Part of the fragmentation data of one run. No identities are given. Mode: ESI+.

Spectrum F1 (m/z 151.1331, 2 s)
(91.0668,4)
(95.0717,3)
(106.0644,3)
(119.0767,4)
(120.0819,18)
(122.0966,3)
(123.0730,4)
(128.0233,4)
(132.0046,11)
(134.0961,42)
(135.1045,100)
(136.1065,25)
(151.1316,12)

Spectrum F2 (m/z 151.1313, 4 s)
(88.9652,4)
(91.9806,4)
(106.0684,5)
(107.0813,5)
(110.0048,4)
(112.0072,4)
(120.0778,9)
(122.1002,5)
(132.0031,9)
(134.0966,30)
(135.0734,6)
(135.1043,100)
(136.1077,15)
(136.9814,4)
(137.1095,6)
(138.0362,5)
(151.1301,35)

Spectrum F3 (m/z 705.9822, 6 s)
(143.0234,10)
(252.9125,16)
(330.9487,13)
(331.2058,16)
(360.9809,12)
(381.9370,10)
(457.3306,11)
(463.4155,12)
(477.8831,22)
(490.8343,11)
(518.0215,11)
(519.9892,12)
(538.0188,18)
(551.5171,11)
(567.2663,9)
(597.8133,13)
(602.0161,11)
(644.0073,100)
(645.0137,13)
(645.0209,21)
(646.0206,11)
(647.2909,9)
(657.9625,12)
(665.9604,9)
(667.5175,16)
(677.3486,12)
(690.0143,8)
(705.9826,21)

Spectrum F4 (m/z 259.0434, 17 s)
(125.0366,6)
(128.9659,5)
(131.0171,5)
(140.0000,5)
(149.0110,5)
(149.9064,6)
(159.0501,5)
(162.9134,5)
(168.9789,5)
(176.9773,6)
(184.0305,6)
(189.0331,5)
(191.0151,5)
(191.0564,5)
(192.9868,5)
(193.1002,5)
(199.0223,7)
(203.9511,6)
(205.0496,6)
(213.9733,5)
(213.9937,5)
(217.9655,5)
(218.0125,5)
(222.0391,6)
(230.9854,5)
(236.1315,6)
(237.0652,5)
(259.0415,100)

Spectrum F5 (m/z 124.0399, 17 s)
(102.9676,8)
(105.0745,7)
(106.0252,7)
(108.0429,6)
(110.9711,7)
(111.9818,5)
(117.0286,10)
(124.0386,100)

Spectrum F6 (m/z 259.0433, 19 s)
(96.0148,10)
(97.9926,10)
(99.0217,13)
(105.9699,10)
(127.0183,10)
(131.0171,10)
(132.0053,9)
(138.9682,9)
(143.0161,12)
(143.1113,10)
(148.0190,11)
(153.1252,12)
(154.0032,10)
(158.9572,9)
(175.0288,9)
(192.0286,10)
(193.0172,9)
(195.1354,10)
(197.0919,13)
(201.0426,10)
(202.9887,11)
(203.1219,9)
(211.1183,11)
(213.1212,10)
(218.1271,10)
(229.0326,10)
(252.9882,9)
(259.0408,100)

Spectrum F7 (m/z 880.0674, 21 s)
(171.0288,5)
(259.0417,100)
(260.0450,9)
(260.0804,5)
(260.1382,7)
(261.0569,21)
(261.1085,5)
(263.0351,5)
(277.0509,5)
(293.9841,7)
(354.9523,6)
(400.9055,4)
(428.9009,6)
(446.9078,4)
(460.9934,4)
(472.9446,5)
(494.9208,5)
(512.9558,7)
(525.4078,6)
(644.0090,65)
(645.0068,5)
(645.4284,5)
(647.0170,6)
(673.3812,5)
(683.8588,5)
(749.9702,5)
(812.9232,6)
(867.0309,5)

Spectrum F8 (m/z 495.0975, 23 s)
(198.9851,6)
(259.0414,100)
(260.0453,13)
(261.0544,11)
(271.9729,3)
(289.0544,5)
(291.0602,4)

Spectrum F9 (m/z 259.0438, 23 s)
(103.9513,4)
(115.9621,4)
(117.0931,4)
(130.0468,5)
(131.0547,5)
(136.0709,4)
(138.9668,4)
(141.0145,22)
(146.0257,4)
(156.9550,6)
(156.9811,11)
(172.0253,4)
(174.9910,5)
(176.0201,4)
(196.0565,6)
(205.0181,4)
(208.0211,4)
(216.0334,6)
(217.9472,4)
(218.9604,7)
(235.9612,5)
(241.0374,4)
(243.0200,4)
(248.0082,4)
(249.0278,6)
(250.0370,4)
(257.2425,4)
(259.0422,100)

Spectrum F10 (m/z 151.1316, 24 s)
(93.0658,4)
(99.0097,6)
(103.0543,4)
(106.0251,6)
(107.0707,7)
(107.0852,4)
(110.9773,5)
(113.0922,4)
(115.0541,4)
(117.0651,5)
(119.0741,6)
(120.0185,6)
(120.0806,27)
(121.0752,5)
(122.0613,5)
(132.0098,6)
(132.0807,4)
(133.0178,6)
(134.0966,39)
(135.1037,100)
(136.0208,5)
(136.1061,14)
(136.1461,3)
(148.1061,9)
(149.1154,6)
(151.1305,19)

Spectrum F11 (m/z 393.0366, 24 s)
(110.9747,8)
(138.9700,17)
(156.9809,100)
(157.9839,4)
(174.9912,70)
(193.0021,23)
(256.9969,4)
(275.0070,93)
(276.0085,10)
(293.0173,30)
(294.0198,4)

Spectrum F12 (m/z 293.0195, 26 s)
(101.0249,12)
(103.9513,12)
(110.9738,16)
(138.0032,11)
(138.9687,32)
(144.9571,11)
(147.0088,12)
(148.9745,11)
(156.9790,75)
(158.0025,12)
(163.0000,12)
(166.0014,11)
(173.9561,19)
(174.9901,100)
(176.0160,11)
(185.9929,12)
(190.9619,37)
(193.0022,14)
(218.0124,12)
(219.0097,12)
(225.0154,11)
(226.0206,14)
(234.0137,11)
(256.9913,12)
(272.9660,21)
(275.0042,61)
(276.0065,19)
(293.0168,15)

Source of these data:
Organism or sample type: Actinomyces naeslundii
MS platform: maXis
Medium: SHI medium
Time: 72 h
Material: bacterial culture extract
Title: Actinomyces naeslundi oral isolate
